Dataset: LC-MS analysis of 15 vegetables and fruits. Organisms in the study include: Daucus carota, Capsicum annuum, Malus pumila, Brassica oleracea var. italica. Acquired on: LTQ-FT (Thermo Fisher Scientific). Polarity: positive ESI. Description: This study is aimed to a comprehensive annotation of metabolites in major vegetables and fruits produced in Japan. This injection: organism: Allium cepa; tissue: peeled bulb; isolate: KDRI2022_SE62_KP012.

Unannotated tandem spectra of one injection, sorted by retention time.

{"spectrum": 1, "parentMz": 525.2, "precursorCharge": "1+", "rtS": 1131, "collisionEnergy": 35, "x": [182.0, 183.0, 165.0, 166.0, 362.6, 345.1, 343.9], "i": [100, 86, 15, 14, 5, 4, 4]}

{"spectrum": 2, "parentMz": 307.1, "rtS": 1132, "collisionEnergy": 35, "x": [217.0, 178.0, 129.9], "i": [100, 11, 10]}

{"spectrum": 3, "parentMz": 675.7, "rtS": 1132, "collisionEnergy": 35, "x": [546.1, 544.8, 513.3, 453.0, 493.9, 614.9, 628.8, 656.4, 584.6, 494.8, 497.7, 364.2, 410.0], "i": [100, 86, 82, 81, 76, 67, 28, 27, 23, 20, 20, 20, 19]}

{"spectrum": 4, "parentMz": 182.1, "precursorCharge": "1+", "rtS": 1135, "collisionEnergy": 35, "x": [164.9, 136.0], "i": [100, 27]}

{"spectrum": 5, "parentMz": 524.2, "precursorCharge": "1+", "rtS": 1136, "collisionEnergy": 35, "x": [182.0, 165.0], "i": [100, 15]}

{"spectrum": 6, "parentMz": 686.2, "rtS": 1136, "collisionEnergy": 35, "x": [325.1, 523.9, 505.7, 342.8, 271.1, 276.9, 289.0, 588.1, 343.8, 486.1, 668.0, 253.0, 361.5, 288.3, 520.8, 241.2, 258.7, 642.1, 207.1, 452.9], "i": [100, 63, 33, 26, 20, 11, 10, 9, 9, 7, 6, 6, 5, 5, 5, 5, 4, 3, 3, 3]}

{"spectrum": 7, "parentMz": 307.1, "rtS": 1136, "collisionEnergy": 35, "x": [217.0, 178.0, 130.0], "i": [100, 14, 11]}

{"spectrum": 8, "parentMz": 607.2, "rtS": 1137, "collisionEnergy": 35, "x": [265.1, 424.8, 577.1, 325.1, 356.9, 426.7, 578.4, 586.6, 589.1, 415.3, 561.2, 372.9], "i": [100, 87, 80, 59, 32, 28, 28, 25, 23, 17, 15, 11]}

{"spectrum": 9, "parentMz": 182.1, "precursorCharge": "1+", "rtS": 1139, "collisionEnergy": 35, "x": [164.9, 135.9], "i": [100, 26]}

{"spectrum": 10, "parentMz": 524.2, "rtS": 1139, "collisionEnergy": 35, "x": [182.0, 165.0], "i": [100, 15]}

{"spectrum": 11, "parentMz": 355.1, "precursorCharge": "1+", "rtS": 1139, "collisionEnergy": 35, "x": [178.0, 313.2, 331.0, 266.9, 308.9, 264.9, 332.2], "i": [100, 13, 7, 7, 7, 5, 3]}

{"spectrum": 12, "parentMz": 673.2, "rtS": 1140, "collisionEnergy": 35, "x": [409.1, 495.9, 548.9, 498.2, 466.1, 306.9, 654.9, 654.2, 352.1, 380.8, 491.8, 515.1, 517.0], "i": [100, 88, 57, 52, 50, 44, 41, 36, 35, 26, 26, 18, 14]}

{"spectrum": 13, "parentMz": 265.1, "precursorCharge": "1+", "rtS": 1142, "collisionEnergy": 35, "x": [135.8, 118.8, 248.1], "i": [100, 85, 9]}

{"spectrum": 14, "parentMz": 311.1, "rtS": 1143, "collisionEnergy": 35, "x": [182.0, 265.1, 293.2], "i": [100, 4, 3]}

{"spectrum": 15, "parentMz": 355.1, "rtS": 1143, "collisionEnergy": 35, "x": [177.9, 313.2, 331.1, 309.0, 314.2, 265.0, 267.0, 336.8, 326.8], "i": [100, 15, 9, 8, 5, 4, 4, 3, 3]}

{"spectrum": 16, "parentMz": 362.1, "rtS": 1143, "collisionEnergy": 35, "x": [182.0, 316.1, 344.2, 271.9, 301.1, 164.9, 275.0, 345.1, 281.2, 326.2, 146.8, 180.2, 343.2, 317.1, 353.4, 257.0, 283.9, 274.3, 233.1, 298.9], "i": [100, 82, 19, 15, 10, 9, 9, 8, 7, 6, 5, 5, 5, 4, 4, 4, 4, 3, 3, 3]}

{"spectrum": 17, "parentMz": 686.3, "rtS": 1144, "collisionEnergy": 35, "x": [324.9, 524.0, 288.9, 506.0, 344.0, 253.1, 271.0, 258.6, 343.0, 667.4, 306.6, 540.3, 342.0, 669.0, 341.1, 207.0], "i": [100, 60, 38, 37, 15, 11, 8, 7, 7, 6, 5, 4, 4, 3, 3, 3]}

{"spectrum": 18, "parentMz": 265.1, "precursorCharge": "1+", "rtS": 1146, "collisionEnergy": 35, "x": [135.8, 119.0, 248.1], "i": [100, 81, 10]}

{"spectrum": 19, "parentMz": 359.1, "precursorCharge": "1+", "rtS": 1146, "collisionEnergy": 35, "x": [177.9, 286.1, 313.1, 159.9, 272.1], "i": [100, 15, 13, 5, 3]}

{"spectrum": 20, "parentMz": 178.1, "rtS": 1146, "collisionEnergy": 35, "x": [87.8, 159.9, 113.9], "i": [100, 33, 6]}

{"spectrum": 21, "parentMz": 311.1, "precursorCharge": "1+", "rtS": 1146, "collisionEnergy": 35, "x": [182.0, 265.1, 293.2], "i": [100, 4, 4]}

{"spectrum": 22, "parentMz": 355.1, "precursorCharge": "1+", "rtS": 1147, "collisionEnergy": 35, "x": [177.9, 313.1, 314.2, 331.0, 309.1, 337.0, 159.9], "i": [100, 13, 7, 6, 5, 4, 3]}

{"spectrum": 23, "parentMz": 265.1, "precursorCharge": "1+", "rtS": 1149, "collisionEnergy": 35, "x": [135.8, 118.8, 248.0], "i": [100, 92, 9]}

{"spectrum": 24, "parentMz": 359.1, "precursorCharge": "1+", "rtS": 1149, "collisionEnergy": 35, "x": [177.9, 313.0, 286.1, 341.3], "i": [100, 24, 14, 4]}

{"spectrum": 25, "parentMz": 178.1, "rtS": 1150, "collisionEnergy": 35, "x": [87.8, 159.9, 113.8], "i": [100, 32, 5]}

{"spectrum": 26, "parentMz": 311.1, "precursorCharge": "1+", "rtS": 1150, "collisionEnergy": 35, "x": [182.0, 293.2], "i": [100, 4]}

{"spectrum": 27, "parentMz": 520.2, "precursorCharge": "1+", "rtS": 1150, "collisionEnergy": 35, "x": [178.1, 177.4, 357.2, 429.8, 503.4, 391.1, 295.1, 347.0, 501.9, 386.0, 325.6, 160.1], "i": [100, 19, 14, 13, 9, 9, 4, 4, 4, 3, 3, 3]}

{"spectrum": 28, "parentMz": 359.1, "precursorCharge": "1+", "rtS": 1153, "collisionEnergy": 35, "x": [177.9, 313.0, 286.0, 159.9, 226.1], "i": [100, 14, 6, 5, 3]}

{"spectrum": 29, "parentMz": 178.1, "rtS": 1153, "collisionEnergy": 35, "x": [87.8, 159.9, 113.9], "i": [100, 30, 5]}

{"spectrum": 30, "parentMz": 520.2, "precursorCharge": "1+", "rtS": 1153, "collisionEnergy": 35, "x": [178.0, 503.3, 390.9, 296.5, 372.2], "i": [100, 8, 7, 5, 3]}

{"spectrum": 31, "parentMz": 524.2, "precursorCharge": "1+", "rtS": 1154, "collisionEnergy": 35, "x": [181.9, 182.9, 164.9, 166.0, 362.8, 396.0], "i": [100, 82, 17, 12, 5, 4]}

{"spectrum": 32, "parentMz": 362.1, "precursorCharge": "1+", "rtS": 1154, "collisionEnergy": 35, "x": [182.0, 316.2, 344.1, 315.6, 272.0, 165.0, 275.1, 136.0, 345.2, 273.9, 300.9, 226.9], "i": [100, 51, 11, 10, 10, 9, 8, 5, 5, 4, 3, 3]}

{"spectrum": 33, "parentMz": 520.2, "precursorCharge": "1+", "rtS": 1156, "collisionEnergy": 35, "x": [177.9, 268.1, 343.1, 454.0, 414.4, 389.6], "i": [100, 15, 6, 5, 5, 4]}

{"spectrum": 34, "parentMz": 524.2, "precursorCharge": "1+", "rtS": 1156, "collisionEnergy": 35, "x": [183.0, 182.0, 165.1, 166.0, 344.9, 362.5, 363.2], "i": [100, 99, 19, 17, 6, 4, 3]}

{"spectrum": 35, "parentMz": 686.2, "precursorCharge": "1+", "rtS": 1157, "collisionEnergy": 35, "x": [325.0, 524.0, 342.3, 271.1, 288.9, 343.9, 506.3, 324.3, 362.0, 307.1, 344.5, 505.3, 222.9, 258.9, 276.6, 487.0, 650.2, 341.2, 509.1, 402.9, 667.8], "i": [100, 82, 34, 30, 29, 20, 13, 12, 12, 11, 11, 9, 7, 7, 6, 4, 4, 3, 3, 3, 3]}

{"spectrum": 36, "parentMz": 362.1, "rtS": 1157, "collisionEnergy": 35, "x": [182.0, 316.2, 164.8, 315.2, 344.2, 215.0, 299.2, 272.0, 331.9, 274.9], "i": [100, 68, 17, 10, 8, 5, 4, 3, 3, 3]}

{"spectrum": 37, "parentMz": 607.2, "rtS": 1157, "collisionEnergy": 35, "x": [265.0, 561.0, 429.6, 431.3, 415.0, 516.8, 552.2, 394.3, 553.4, 424.0, 518.0, 264.1], "i": [100, 26, 14, 13, 13, 11, 11, 11, 7, 7, 7, 5]}

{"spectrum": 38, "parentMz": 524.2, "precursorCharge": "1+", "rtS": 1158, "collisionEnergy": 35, "x": [181.9, 183.0, 165.0, 165.9, 362.7, 396.1], "i": [100, 96, 27, 11, 10, 3]}

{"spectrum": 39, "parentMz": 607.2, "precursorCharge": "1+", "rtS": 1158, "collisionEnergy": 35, "x": [518.1, 508.8, 265.3, 415.1, 589.2, 443.5, 287.1, 547.0, 317.2], "i": [100, 92, 62, 44, 41, 39, 33, 28, 27]}

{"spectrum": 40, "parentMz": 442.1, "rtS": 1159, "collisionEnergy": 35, "x": [313.1, 182.1, 424.6, 135.8, 288.9, 406.2, 265.3, 287.1, 383.9, 242.0], "i": [100, 43, 19, 17, 12, 10, 7, 5, 5, 5]}
